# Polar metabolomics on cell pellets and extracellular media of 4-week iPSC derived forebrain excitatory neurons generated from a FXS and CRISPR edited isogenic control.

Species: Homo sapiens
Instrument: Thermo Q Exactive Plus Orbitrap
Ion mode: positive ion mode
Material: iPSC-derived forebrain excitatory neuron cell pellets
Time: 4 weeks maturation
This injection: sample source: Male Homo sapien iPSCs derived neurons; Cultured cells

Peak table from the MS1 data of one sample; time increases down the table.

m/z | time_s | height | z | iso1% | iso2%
154.027 | 391 | 4.2e5 | - | - | -
263.146 | 391 | 3.3e5 | - | - | -
412.130 | 391 | 3.0e5 | - | - | -
600.282 | 391 | 2.6e5 | - | - | -
499.207 | 392 | 3.4e5 | - | - | -
194.048 | 392 | 3.3e5 | - | - | -
195.123 | 392 | 3.0e5 | - | - | -
327.158 | 394 | 6.0e5 | - | - | -
80.050 | 394 | 5.7e5 | - | - | -
231.134 | 394 | 5.6e5 | - | - | -
253.116 | 394 | 5.1e5 | - | - | -
201.061 | 394 | 3.1e5 | - | - | -
70.069 | 394 | 2.8e5 | - | - | -
220.093 | 394 | 2.6e5 | - | - | -
70.070 | 394 | 2.4e5 | - | - | -
155.557 | 395 | 4.0e5 | - | - | -
71.072 | 395 | 3.0e5 | - | - | -
142.086 | 397 | 2.8e5 | - | - | -
294.130 | 398 | 7.0e5 | - | - | -
365.105 | 398 | 3.8e5 | - | - | -
260.072 | 398 | 3.6e5 | - | - | -
74.079 | 398 | 3.5e5 | - | - | -
79.042 | 398 | 2.9e5 | - | - | -
116.043 | 399 | 3.9e5 | - | - | -
128.071 | 401 | 4.0e5 | - | - | -
84.081 | 401 | 3.2e5 | - | - | -
338.182 | 401 | 3.1e5 | - | - | -
123.044 | 402 | 7.0e5 | - | - | -
119.049 | 402 | 4.5e5 | - | - | -
147.044 | 402 | 4.1e5 | - | - | -
252.048 | 402 | 1.9e5 | - | - | -
91.055 | 404 | 4.0e5 | - | - | -
139.087 | 404 | 2.4e5 | - | - | -
171.075 | 404 | 2.0e5 | - | - | -
236.072 | 404 | 1.9e5 | - | - | -
363.090 | 404 | 1.8e5 | - | - | -
255.101 | 405 | 6.2e5 | - | - | -
277.083 | 405 | 5.5e5 | - | - | -
241.155 | 405 | 4.0e5 | - | - | -
143.082 | 405 | 3.0e5 | - | - | -
293.057 | 405 | 2.5e5 | - | - | -
600.283 | 405 | 1.7e5 | - | - | -
251.185 | 407 | 1.5e5 | - | - | -
299.065 | 407 | 9.6e4 | - | - | -
100.051 | 408 | 1.4e5 | - | - | -
112.076 | 408 | 1.0e5 | - | - | -
133.105 | 409 | 1.6e5 | - | - | -
137.082 | 409 | 1.5e5 | - | - | -
152.071 | 409 | 1.1e5 | - | - | -
134.071 | 409 | 1.0e5 | - | - | -
131.118 | 411 | 3.1e5 | - | - | -
172.133 | 411 | 2.2e5 | - | - | -
200.027 | 411 | 2.1e5 | - | - | -
78.956 | 411 | 8.8e4 | - | - | -
167.081 | 411 | 8.5e4 | - | - | -
172.116 | 412 | 2.1e5 | - | - | -
219.059 | 412 | 1.0e5 | - | - | -
82.066 | 412 | 9.6e4 | - | - | -
417.377 | 412 | 8.1e4 | - | - | -
101.116 | 412 | 7.9e4 | - | - | -
436.342 | 412 | 6.8e4 | - | - | -
73.077 | 414 | 5.6e5 | - | - | -
372.319 | 414 | 1.5e5 | - | - | -
179.093 | 414 | 1.1e5 | - | - | -
169.097 | 414 | 1.0e5 | - | - | -
115.095 | 414 | 8.8e4 | - | - | -
183.149 | 414 | 8.3e4 | - | - | -
108.056 | 414 | 6.9e4 | - | - | -
248.027 | 414 | 6.8e4 | - | - | -
175.098 | 414 | 6.8e4 | - | - | -
159.077 | 414 | 6.2e4 | - | - | -
205.097 | 414 | 6.0e4 | - | - | -
125.038 | 415 | 1.8e5 | - | - | -
143.154 | 415 | 1.4e5 | - | - | -
153.077 | 415 | 9.4e4 | - | - | -
120.102 | 415 | 7.8e4 | - | - | -
190.050 | 415 | 7.4e4 | - | - | -
186.149 | 415 | 5.1e4 | - | - | -
162.099 | 417 | 5.4e5 | - | - | -
162.128 | 417 | 4.6e5 | - | - | -
146.980 | 417 | 4.5e5 | - | - | -
162.046 | 417 | 2.5e5 | - | - | -
343.234 | 417 | 2.3e5 | - | - | -
142.123 | 417 | 1.2e5 | - | - | -
166.065 | 417 | 1.2e5 | - | - | -
165.068 | 417 | 1.2e5 | - | - | -
124.041 | 417 | 1.1e5 | - | - | -
183.160 | 417 | 9.1e4 | - | - | -
178.098 | 417 | 8.0e4 | - | - | -
150.103 | 417 | 7.7e4 | - | - | -
156.102 | 417 | 6.8e4 | - | - | -
184.108 | 417 | 5.3e4 | - | - | -
144.928 | 418 | 3.9e5 | - | - | -
101.108 | 418 | 3.1e5 | - | - | -
103.039 | 418 | 2.5e5 | - | - | -
144.066 | 418 | 2.0e5 | - | - | -
144.102 | 418 | 1.8e5 | - | - | -
180.045 | 418 | 1.3e5 | - | - | -
72.045 | 418 | 8.4e4 | - | - | -
343.190 | 418 | 8.0e4 | - | - | -
333.169 | 418 | 7.7e4 | - | - | -
200.068 | 418 | 7.5e4 | - | - | -
136.112 | 418 | 7.4e4 | - | - | -
266.080 | 418 | 7.1e4 | - | - | -
160.901 | 418 | 6.9e4 | - | - | -
101.035 | 418 | 6.7e4 | - | - | -
160.133 | 418 | 6.6e4 | - | - | -
398.265 | 418 | 5.0e4 | - | - | -
102.092 | 419 | 6.5e5 | - | - | -
279.159 | 419 | 2.5e5 | - | - | -
137.082 | 419 | 1.6e5 | - | - | -
186.944 | 419 | 1.5e5 | - | - | -
109.102 | 419 | 1.3e5 | - | - | -
148.087 | 419 | 1.2e5 | - | - | -
186.124 | 419 | 1.1e5 | - | - | -
212.033 | 419 | 1.1e5 | - | - | -
168.066 | 419 | 7.4e4 | - | - | -
400.244 | 419 | 6.6e4 | - | - | -
95.086 | 419 | 6.5e4 | - | - | -
144.077 | 419 | 6.1e4 | - | - | -
137.984 | 419 | 6.1e4 | - | - | -
275.091 | 419 | 5.0e4 | - | - | -
97.085 | 419 | 4.6e4 | - | - | -
139.018 | 421 | 5.8e5 | - | - | -
111.056 | 421 | 4.1e5 | - | - | -
200.184 | 421 | 2.0e5 | - | - | -
152.082 | 421 | 1.5e5 | - | - | -
149.082 | 421 | 1.4e5 | - | - | -
99.092 | 421 | 1.4e5 | - | - | -
97.992 | 421 | 1.4e5 | - | - | -
146.154 | 421 | 1.1e5 | - | - | -
137.071 | 421 | 1.0e5 | - | - | -
156.991 | 421 | 9.1e4 | - | - | -
85.029 | 421 | 8.7e4 | - | - | -
175.119 | 421 | 7.6e4 | - | - | -
138.091 | 421 | 7.2e4 | - | - | -
213.160 | 421 | 6.7e4 | - | - | -
162.104 | 422 | 5.2e5 | - | - | -
124.087 | 422 | 4.1e5 | - | - | -
210.197 | 422 | 2.7e5 | - | - | -
89.080 | 422 | 2.5e5 | - | - | -
166.086 | 422 | 2.5e5 | - | - | -
136.087 | 422 | 2.0e5 | - | - | -
117.103 | 422 | 1.7e5 | - | - | -
151.097 | 422 | 1.4e5 | - | - | -
122.007 | 422 | 1.2e5 | - | - | -
76.076 | 422 | 1.0e5 | - | - | -
116.127 | 422 | 9.8e4 | - | - | -
168.113 | 422 | 9.5e4 | - | - | -
405.199 | 422 | 7.0e4 | - | - | -
181.108 | 422 | 6.7e4 | - | - | -
99.067 | 422 | 6.0e4 | - | - | -
164.067 | 424 | 6.6e5 | - | - | -
97.076 | 424 | 6.5e5 | - | - | -
99.056 | 424 | 2.9e5 | - | - | -
416.373 | 424 | 2.5e5 | - | - | -
154.098 | 424 | 1.3e5 | - | - | -
105.045 | 424 | 1.2e5 | - | - | -
162.139 | 424 | 1.1e5 | - | - | -
128.107 | 424 | 8.2e4 | - | - | -
174.095 | 424 | 7.8e4 | - | - | -
708.510 | 424 | 6.7e4 | - | - | -
274.187 | 424 | 6.6e4 | - | - | -
213.123 | 425 | 6.8e5 | 1 | 13 | -
131.118 | 425 | 3.6e5 | - | - | -
202.180 | 425 | 2.6e5 | - | - | -
89.108 | 425 | 1.4e5 | - | - | -
244.129 | 425 | 1.4e5 | - | - | -
160.097 | 425 | 8.3e4 | - | - | -
142.098 | 425 | 5.0e4 | - | - | -
246.134 | 425 | 4.9e4 | - | - | -
147.022 | 427 | 2.3e5 | - | - | -
188.035 | 427 | 1.7e5 | - | - | -
428.275 | 427 | 1.7e5 | 1 | 27 | -
269.111 | 427 | 6.4e4 | - | - | -
291.093 | 427 | 5.9e4 | - | - | -
663.453 | 427 | 4.6e4 | - | - | -
234.149 | 427 | 4.2e4 | - | - | -
247.129 | 428 | 4.2e5 | 1 | 13 | -
149.027 | 428 | 1.2e5 | - | - | -
210.017 | 428 | 8.0e4 | - | - | -
124.898 | 428 | 5.9e4 | - | - | -
208.170 | 428 | 5.5e4 | - | - | -
165.102 | 428 | 5.1e4 | - | - | -
168.102 | 428 | 5.1e4 | - | - | -
284.197 | 430 | 2.3e5 | - | - | -
385.129 | 430 | 2.1e5 | - | - | -
343.161 | 430 | 9.2e4 | - | - | -
212.082 | 430 | 8.1e4 | - | - | -
238.180 | 430 | 4.6e4 | - | - | -
141.007 | 430 | 4.5e4 | - | - | -
232.169 | 430 | 4.5e4 | - | - | -
91.095 | 430 | 4.3e4 | - | - | -
186.197 | 430 | 3.5e4 | - | - | -
269.040 | 431 | 1.9e5 | - | - | -
339.264 | 431 | 1.1e5 | - | - | -
202.071 | 431 | 8.7e4 | - | - | -
257.153 | 431 | 7.7e4 | - | - | -
302.196 | 431 | 6.7e4 | - | - | -
177.113 | 431 | 5.3e4 | - | - | -
